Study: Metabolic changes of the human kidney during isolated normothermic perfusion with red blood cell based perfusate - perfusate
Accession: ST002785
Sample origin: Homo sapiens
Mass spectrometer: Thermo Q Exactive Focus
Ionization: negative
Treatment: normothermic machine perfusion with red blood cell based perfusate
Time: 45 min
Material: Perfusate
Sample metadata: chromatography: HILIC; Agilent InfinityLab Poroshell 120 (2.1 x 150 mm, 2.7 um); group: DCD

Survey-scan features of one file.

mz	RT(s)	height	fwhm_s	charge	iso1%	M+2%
204.942	220	3.3e4	20	-	-	-
173.968	220	1.7e5	18	-	-	-
186.002	220	1.2e5	17	-	-	-
138.890	220	8.1e4	49	-	-	-
239.913	220	6.2e4	29	-	-	-
149.025	220	5.9e4	32	-	-	-
237.916	221	9.4e4	29	-	-	-
270.798	221	4.6e4	32	-	-	-
212.839	221	3.8e4	37	-	-	-
152.884	221	1.6e5	49	-	-	-
210.842	222	6.7e4	43	-	-	-
201.983	222	6.5e4	23	-	-	-
87.045	222	1.6e5	66	-	-	-
154.881	222	6.2e4	46	-	-	-
131.035	222	1.7e5	13	-	-	-
202.108	222	3.8e4	18	-	-	-
516.019	223	1.6e5	17	-	-	-
380.014	223	1.6e5	52	1	12	-
166.023	223	9.0e4	41	-	-	-
297.064	223	6.3e4	25	-	-	-
228.993	223	5.3e4	42	-	-	-
266.804	223	4.6e4	29	-	-	-
265.040	223	4.5e4	22	-	-	-
267.037	223	4.4e4	24	-	-	-
160.044	223	4.2e4	16	-	-	-
150.887	224	1.5e5	51	-	-	-
229.119	224	7.8e4	35	-	-	-
337.035	224	7.2e4	22	-	-	-
439.970	224	6.5e4	38	-	-	-
208.845	224	5.7e4	43	-	-	-
323.037	224	3.8e4	23	-	-	-
517.022	224	3.3e4	17	-	-	-
279.057	225	5.3e4	35	-	-	-
234.803	225	4.7e4	19	-	-	-
173.082	225	3.2e4	34	-	-	-
232.802	226	3.2e4	6	-	-	-
263.084	227	9.2e4	25	-	-	-
169.045	227	5.7e4	25	-	-	-
162.934	227	4.0e4	18	-	-	-
335.038	227	2.0e5	26	-	-	-
333.040	227	2.0e5	26	-	-	-
389.044	227	4.5e4	29	-	-	-
228.804	227	4.1e4	23	-	-	-
161.935	227	1.6e5	32	-	-	-
134.938	228	3.4e4	4	-	-	-
241.103	228	3.8e4	37	-	-	-
230.801	228	5.4e4	24	-	-	-
510.982	229	5.6e4	15	-	-	-
236.799	229	5.4e4	23	-	-	-
232.801	229	3.2e4	4	-	-	-
226.996	229	1.4e5	50	-	-	-
213.075	229	3.5e4	12	-	-	-
134.047	229	3.4e4	27	-	-	-
437.973	230	5.6e4	40	-	-	-
261.087	231	2.6e5	26	-	-	-
117.056	231	1.9e5	48	-	-	-
189.113	232	7.3e4	23	-	-	-
243.135	232	5.1e4	38	-	-	-
126.031	233	4.2e4	29	-	-	-
232.802	234	3.6e4	14	-	-	-
231.803	235	4.5e4	23	-	-	-
299.061	235	4.0e4	22	-	-	-
157.037	237	6.5e4	23	-	-	-
233.799	237	3.5e4	25	-	-	-
239.106	238	1.0e5	40	-	-	-
110.036	238	3.7e4	31	-	-	-
172.073	239	7.9e4	27	-	-	-
113.049	239	1.2e5	29	-	-	-
255.823	239	5.0e4	16	-	-	-
257.820	240	4.9e4	23	-	-	-
263.818	240	3.5e4	19	-	-	-
157.027	240	3.4e4	29	-	-	-
382.011	241	1.2e5	50	-	-	-
204.132	241	5.8e4	46	-	-	-
261.822	242	6.0e4	24	-	-	-
258.822	242	5.4e4	15	-	-	-
167.837	242	4.0e4	14	-	-	-
260.820	242	3.6e4	16	-	-	-
259.821	242	4.7e4	21	-	-	-
112.083	242	3.5e4	21	-	-	-
114.056	243	4.0e4	31	-	-	-
211.977	244	7.1e4	35	-	-	-
181.072	244	7.4e4	38	-	-	-
179.902	246	4.4e4	55	-	-	-
129.019	246	4.5e4	52	-	-	-
153.868	247	6.2e4	39	-	-	-
105.019	247	3.9e4	36	-	-	-
119.986	247	3.7e4	30	-	-	-
134.937	247	3.6e4	9	-	-	-
118.970	249	5.2e4	54	-	-	-
126.028	249	4.1e4	25	-	-	-
134.853	250	3.6e4	27	-	-	-
209.949	250	3.4e4	25	-	-	-
217.030	251	6.8e4	59	-	-	-
174.887	251	4.7e4	65	-	-	-
155.865	252	4.1e4	30	-	-	-
105.019	252	3.4e4	5	-	-	-
177.906	253	6.5e4	51	-	-	-
214.022	254	5.3e4	34	-	-	-
179.056	254	3.7e4	10	-	-	-
